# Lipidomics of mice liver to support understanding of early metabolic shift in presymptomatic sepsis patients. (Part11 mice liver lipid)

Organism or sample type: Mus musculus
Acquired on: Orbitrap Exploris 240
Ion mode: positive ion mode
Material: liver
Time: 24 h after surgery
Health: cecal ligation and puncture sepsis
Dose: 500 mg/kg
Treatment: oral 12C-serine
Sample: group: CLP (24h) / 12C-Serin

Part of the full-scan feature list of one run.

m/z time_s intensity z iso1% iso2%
847.602 475 7.5e5 - - -
936.524 475 2.4e5 - - -
388.254 475 2.1e5 - - -
846.599 476 8.3e5 - - -
424.363 476 2.1e5 - - -
396.332 476 1.6e5 - - -
860.615 476 5.9e5 1 58 -
601.422 476 3.1e5 - - -
354.285 476 1.5e5 - - -
614.484 477 1.7e5 - - -
288.922 477 1.5e5 - - -
543.340 478 1.7e5 - - -
572.437 478 1.6e5 - - -
932.218 478 1.9e5 - - -
685.481 478 1.9e5 - - -
635.465 478 1.8e5 - - -
227.175 478 1.4e5 - - -
680.525 479 2.7e5 - - -
814.573 479 2.4e5 - - -
856.496 479 2.0e5 - - -
702.458 479 1.5e5 - - -
850.489 479 6.2e5 - - -
951.283 479 3.9e5 - - -
228.105 479 3.0e5 - - -
932.268 479 2.3e5 - - -
558.421 479 2.0e5 - - -
760.461 479 1.8e5 - - -
651.439 479 1.7e5 - - -
971.313 479 1.5e5 - - -
285.010 479 1.5e5 - - -
946.201 480 5.8e5 - - -
945.199 480 5.8e5 - - -
815.215 480 3.7e5 - - -
850.133 480 2.2e5 - - -
708.556 480 1.8e5 - - -
941.464 480 1.4e5 - - -
965.296 481 6.0e5 - - -
300.145 481 5.2e5 - - -
890.233 481 5.0e5 1 71 -
743.176 481 3.8e5 - - -
938.286 481 3.1e5 1 78 71
931.219 481 2.2e5 - - -
445.120 481 1.7e5 - - -
356.070 481 1.5e5 - - -
810.502 481 6.5e5 1 58 -
947.197 481 6.2e5 1 56 36
925.149 481 4.9e5 1 81 -
925.392 481 4.2e5 1 92 -
925.173 481 3.6e5 1 80 -
299.062 481 3.2e5 - - -
355.070 481 3.2e5 - - -
359.029 481 3.0e5 - - -
817.212 481 2.7e5 - - -
878.281 481 2.4e5 1 80 -
840.461 481 2.3e5 - - -
701.454 481 2.3e5 - - -
268.978 481 1.7e5 - - -
350.893 481 1.5e5 - - -
914.528 481 1.5e5 - - -
966.315 482 1.6e6 1 88 70
744.553 482 1.4e6 1 44 -
850.250 482 1.0e6 1 82 70
371.240 482 8.1e5 - - -
745.174 482 2.7e5 1 42 -
940.461 482 2.1e5 - - -
834.223 482 2.0e5 - - -
245.100 482 1.9e5 - - -
625.518 482 1.7e5 - - -
672.410 482 1.4e5 - - -
786.013 483 2.6e5 - - -
584.501 483 1.5e5 - - -
654.125 483 1.4e5 - - -
804.489 483 1.0e6 1 47 -
872.472 483 6.5e5 1 60 -
934.441 483 2.6e5 - - -
816.214 483 2.4e5 - - -
653.125 483 1.9e5 - - -
394.316 483 1.8e5 - - -
778.538 484 6.1e5 1 54 -
890.584 484 4.4e5 - - -
889.231 484 4.0e5 - - -
744.175 484 3.2e5 - - -
387.214 484 1.8e5 - - -
225.131 484 1.5e5 - - -
911.564 485 4.0e5 - - -
851.494 485 3.6e5 - - -
818.565 485 2.6e5 - - -
372.244 485 2.0e5 - - -
297.082 485 1.9e5 - - -
839.627 485 6.8e5 1 51 -
585.449 485 3.4e5 - - -
927.528 485 1.9e5 - - -
396.332 485 1.8e5 - - -
834.513 485 1.5e5 - - -
630.555 486 3.0e5 - - -
350.254 486 2.0e5 - - -
710.394 486 1.8e5 - - -
995.603 487 9.0e5 1 69 51
889.578 487 7.2e5 - - -
432.280 487 1.7e5 - - -
880.261 487 1.7e6 1 68 62
791.573 487 7.4e5 - - -
846.540 487 5.7e5 1 68 -
837.611 487 3.6e5 - - -
761.007 487 2.8e5 - - -
283.175 487 1.8e5 - - -
908.294 488 1.1e6 - - -
910.290 488 8.5e5 1 71 30
629.551 488 5.7e5 - - -
894.276 488 4.3e5 1 79 59
848.552 489 4.5e5 - - -
817.193 489 4.3e5 - - -
540.446 489 1.5e5 - - -
818.192 489 4.7e5 1 69 -
857.185 489 3.1e5 - - -
616.463 489 2.5e5 - - -
873.161 489 2.1e5 - - -
1469.988 490 3.3e5 - - -
1475.088 490 3.0e5 - - -
526.432 490 2.7e5 - - -
730.541 491 1.3e6 1 58 -
735.497 491 1.1e6 2 69 -
760.486 491 9.7e5 - - -
909.294 491 9.5e5 - - -
836.608 491 8.4e5 - - -
785.511 491 7.8e5 - - -
1469.127 491 5.5e5 1 78 -
413.801 491 5.0e5 - - -
777.603 491 4.2e5 - - -
857.673 491 3.4e5 - - -
236.168 491 3.4e5 - - -
1104.747 491 3.0e5 2 100 -
484.384 491 2.8e5 - - -
331.248 491 2.6e5 - - -
512.416 491 2.5e5 - - -
789.567 491 2.4e5 - - -
239.149 491 2.4e5 - - -
802.483 491 2.2e5 - - -
361.366 491 1.7e5 - - -
789.612 491 1.7e6 1 44 11
800.473 491 1.1e6 - - -
1454.019 491 1.1e6 1 88 55
833.585 491 9.9e5 - - -
868.538 491 5.2e5 - - -
1127.785 491 4.4e5 - - -
791.539 491 4.0e5 - - -
809.638 491 3.0e5 - - -
1138.774 491 2.6e5 - - -
575.504 492 8.8e5 1 53 -
770.031 492 5.1e5 - - -
1474.083 492 4.4e5 - - -
1465.049 492 3.6e5 - - -
1093.252 492 2.9e5 2 185 -
411.770 492 2.6e5 - - -
1462.089 492 2.6e5 - - -
770.571 493 6.4e5 - - -
884.428 493 3.2e5 - - -
788.557 493 3.2e5 - - -
890.443 493 2.6e5 - - -
227.449 493 2.1e5 - - -
784.508 493 1.3e6 - - -
822.459 493 8.5e5 1 37 -
801.478 493 6.3e5 - - -
807.066 493 5.1e5 - - -
751.469 493 4.1e5 1 46 -
826.597 493 4.1e5 - - -
778.234 493 3.3e5 - - -
790.447 493 2.3e5 - - -
796.080 493 2.3e5 - - -
874.557 494 4.9e5 1 49 -
761.489 494 3.9e5 - - -
1464.044 494 2.6e5 - - -
852.440 494 2.2e5 - - -
354.285 494 1.5e5 - - -
891.546 495 4.2e5 - - -
942.543 495 2.7e5 - - -
776.232 495 4.9e5 1 71 -
940.545 495 3.4e5 - - -
968.540 495 3.3e5 - - -
864.526 495 2.7e5 1 71 52
936.524 495 2.0e5 - - -
704.518 495 1.6e5 - - -
1459.060 495 1.5e5 - - -
771.574 496 2.6e5 - - -
869.542 496 2.5e5 - - -
804.552 496 1.6e5 - - -
952.302 497 2.4e5 - - -
770.507 497 2.4e5 - - -
804.263 497 2.1e5 - - -
387.214 497 1.5e5 - - -
616.463 497 1.4e5 - - -
372.244 497 1.5e5 - - -
524.504 498 8.0e5 1 38 8
546.486 498 7.4e5 1 36 -
506.493 498 6.0e5 1 37 -
860.615 499 2.5e5 - - -
562.459 499 2.5e5 - - -
597.593 499 2.3e5 1 53 -
700.234 500 2.9e5 1 70 47
918.609 500 1.9e5 1 76 -
792.591 502 4.5e5 1 60 -
585.448 502 1.4e5 - - -
658.535 503 1.5e5 - - -
684.557 504 9.0e5 1 47 14
648.557 504 5.2e5 1 48 12
698.574 504 3.3e5 1 47 -
849.474 504 2.4e5 - - -
856.583 504 1.5e5 1 54 -
661.480 505 1.8e6 1 42 12
677.454 505 1.5e6 1 45 19
634.541 505 1.4e6 1 45 13
656.525 505 1.3e6 1 46 -
818.566 505 6.0e5 1 49 16
814.562 505 5.1e5 1 46 -
794.564 505 5.1e5 - - -
815.628 505 3.7e5 1 65 -
838.560 505 2.6e5 1 63 -
910.443 505 2.0e5 1 50 -
601.520 505 1.7e5 - - -
589.483 505 1.4e5 - - -
780.489 506 4.8e5 - - -
1484.069 506 4.4e5 1 86 42
718.575 506 3.0e5 - - -
848.556 506 2.2e5 1 39 -
816.459 506 1.8e5 1 45 38
826.490 506 5.9e5 1 52 16
916.458 506 2.1e5 1 51 -
638.270 506 2.1e5 1 40 40
800.521 506 1.6e5 1 46 -
807.637 507 2.1e5 1 73 -
832.504 507 1.7e5 - - -
786.503 508 6.1e5 1 47 -
795.570 508 2.5e5 - - -
781.494 508 2.2e5 1 36 -
848.472 508 4.6e5 - - -
774.544 509 8.7e5 1 54 15
283.206 509 4.0e5 1 27 -
804.553 510 1.7e5 1 49 -
612.535 510 4.2e5 1 44 11
584.504 510 3.3e5 1 33 -
596.169 511 1.7e5 1 53 37
823.604 512 3.2e5 1 33 -
350.893 513 2.2e5 - - -
822.601 514 6.5e5 - - -
288.922 515 2.7e5 - - -
779.615 516 1.4e5 1 41 -
282.905 518 3.2e5 - - -
630.510 518 2.4e5 1 44 -
635.465 518 1.8e5 1 50 22
954.153 520 1.9e5 1 85 83
651.439 520 1.6e5 1 41 -
750.544 520 1.5e5 - - -
788.520 521 4.7e5 1 49 -
700.234 521 2.3e5 - - -
810.503 521 1.6e5 1 47 -
971.604 522 1.5e5 1 73 -
754.539 523 2.8e5 1 55 -
711.566 525 2.1e5 1 39 -
794.566 527 3.1e5 1 48 -
743.542 530 1.7e6 - - -
906.606 531 4.6e5 1 50 18
796.617 531 3.5e5 1 23 -
581.454 531 1.8e5 - - -
688.587 532 3.1e5 1 48 -
744.545 533 4.4e5 - - -
674.573 534 9.8e5 1 53 -
706.540 534 5.5e5 1 45 -
711.495 534 4.9e5 1 49 -
1106.170 534 3.0e5 - - -
704.521 534 2.1e5 1 36 -
727.471 535 4.0e5 1 47 24
615.498 535 2.3e5 - - -
698.572 535 2.2e5 - - -
673.552 535 1.8e5 - - -
232.928 535 1.4e5 - - -
661.481 535 1.3e6 1 53 11
677.455 535 1.1e6 1 50 -
684.556 535 6.6e5 1 55 -
1104.170 536 2.8e5 1 97 -
745.548 536 1.8e5 - - -
848.515 536 1.5e5 - - -
1107.169 537 1.8e5 1 90 -
572.437 537 1.6e5 - - -
656.525 537 1.3e6 1 50 21
746.509 537 5.3e5 1 56 -
1048.510 537 2.5e5 - - -
919.558 538 9.1e5 1 36 -
832.582 538 7.5e5 1 60 -
986.540 538 6.2e5 1 72 -
834.518 539 1.7e6 - - -
926.576 539 2.7e5 - - -
1018.556 539 8.4e5 - - -
820.622 539 5.2e5 1 51 -
915.545 539 4.0e5 1 81 -
903.575 539 3.5e5 - - -
820.581 539 1.9e5 - - -
283.175 539 1.7e5 - - -
436.778 540 9.5e5 2 66 -
845.590 540 6.9e5 2 143 -
893.658 540 6.7e5 - - -
753.587 540 6.6e5 1 39 -
941.559 540 6.2e5 1 58 -
887.568 540 4.7e5 2 113 -
813.609 540 4.3e5 - - -
889.578 540 4.0e5 - - -
878.638 540 3.5e5 - - -
940.544 540 2.7e5 - - -
776.578 540 2.3e5 - - -
225.132 540 2.3e5 - - -
208.898 540 2.2e5 - - -
918.554 541 1.6e6 - - -
924.571 541 1.3e6 - - -
853.574 541 1.2e6 2 87 -
857.083 541 1.0e6 - - -
203.086 541 8.9e5 - - -
991.567 541 6.4e5 1 67 62
1296.375 541 6.2e5 2 137 -
208.654 541 6.1e5 - - -
1262.888 541 6.0e5 2 99 -
208.647 541 3.4e5 - - -
208.904 541 3.4e5 - - -
1304.865 541 3.4e5 2 106 -
238.099 541 3.0e5 - - -
927.251 541 2.9e5 - - -
970.513 541 2.9e5 - - -
902.573 541 2.6e5 - - -
424.363 541 2.4e5 - - -
512.416 541 2.3e5 - - -
882.552 541 2.0e5 - - -
921.563 541 4.0e5 1 93 -
482.405 541 3.1e5 - - -
1054.528 541 2.9e5 - - -
1006.537 541 2.5e5 - - -
1273.378 541 2.5e5 2 244 -
1032.611 541 2.3e5 - - -
396.332 541 2.1e5 - - -
908.690 541 1.6e5 - - -
835.520 542 1.2e6 - - -
954.550 542 3.4e5 1 94 -
1270.370 542 3.3e5 2 128 -
976.524 542 3.3e5 1 56 -
570.457 542 2.5e5 - - -
528.411 542 2.4e5 - - -
740.522 542 1.9e5 - - -
258.098 542 1.8e5 - - -
792.553 542 9.7e5 1 55 -
925.578 542 7.6e5 - - -
914.540 542 6.5e5 - - -
752.551 542 5.7e5 - - -
892.653 542 5.5e5 - - -
807.572 542 4.7e5 - - -
1019.560 542 3.9e5 - - -
858.087 542 3.1e5 - - -
776.520 542 2.9e5 - - -
908.522 542 2.8e5 - - -
803.557 542 2.6e5 2 61 -
616.463 542 2.5e5 - - -
437.781 542 2.1e5 - - -
990.563 543 8.8e5 - - -
907.688 543 3.9e5 - - -
809.586 543 2.7e5 - - -
890.082 543 2.2e5 - - -
245.100 543 1.7e5 - - -
771.563 543 1.4e5 - - -
1048.509 544 3.2e5 - - -
304.300 544 2.9e5 - - -
732.552 544 2.5e5 - - -
891.210 544 2.0e5 - - -
757.621 544 4.2e5 - - -
730.538 544 3.9e5 - - -
501.756 544 3.8e5 2 63 -
947.606 544 3.6e5 - - -
917.548 544 2.6e5 - - -
236.168 544 1.9e5 - - -
777.523 544 1.7e5 - - -
772.526 545 7.5e5 1 46 24
790.536 545 3.5e5 - - -
350.254 546 1.9e5 - - -
770.560 546 4.1e5 - - -
1046.203 546 1.5e5 - - -
882.600 547 3.5e5 - - -
840.573 547 3.0e5 1 62 -
824.539 547 1.6e5 - - -
718.535 548 1.6e5 - - -
818.523 550 3.0e5 - - -
491.429 550 2.4e5 - - -
547.492 550 1.8e5 - - -
637.480 550 8.7e5 1 41 11
653.454 550 6.0e5 1 48 17
771.609 550 3.1e5 - - -
350.892 550 2.2e5 - - -
518.457 551 6.0e5 1 33 7
660.556 551 4.7e5 - - -
214.918 551 2.4e5 - - -
632.525 552 9.0e5 1 45 12
490.426 552 6.2e5 - - -
546.488 552 4.9e5 - - -
473.399 552 2.6e5 - - -
532.473 552 2.2e5 - - -
770.605 553 5.4e5 - - -
